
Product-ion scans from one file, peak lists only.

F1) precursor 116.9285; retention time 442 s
strong (>30%): 116.929
medium (5-30%): 99.926
weak (<5%): 100.926

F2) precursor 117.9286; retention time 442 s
strong (>30%): 117.929
medium (5-30%): 100.926
weak (<5%): 101.924

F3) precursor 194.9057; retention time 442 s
strong (>30%): 115.921 116.928
medium (5-30%): 114.934 117.929

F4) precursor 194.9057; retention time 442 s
strong (>30%): 194.906
medium (5-30%): 130.993 176.895

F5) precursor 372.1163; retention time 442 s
strong (>30%): 372.117
medium (5-30%): 99.926 118.900 135.902 336.140
weak (<5%): 115.921 116.929 134.895 150.889

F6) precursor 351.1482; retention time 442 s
strong (>30%): 115.921 116.928
medium (5-30%): 114.934 117.929 253.217
weak (<5%): 248.960 351.148

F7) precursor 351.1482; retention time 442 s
strong (>30%): 351.148
medium (5-30%): 97.931 113.926 114.934
weak (<5%): 339.147

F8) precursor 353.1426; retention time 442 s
strong (>30%): 116.929 353.143
medium (5-30%): 99.926 115.921
weak (<5%): 309.153 341.143

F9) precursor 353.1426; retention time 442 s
strong (>30%): 116.929 353.143
medium (5-30%): 99.926 115.921

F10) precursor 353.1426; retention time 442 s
strong (>30%): 116.929 353.142
medium (5-30%): 99.926 115.921

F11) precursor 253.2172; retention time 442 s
strong (>30%): 253.218
weak (<5%): 252.972

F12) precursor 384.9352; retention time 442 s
strong (>30%): 112.986 248.960
medium (5-30%): 180.973
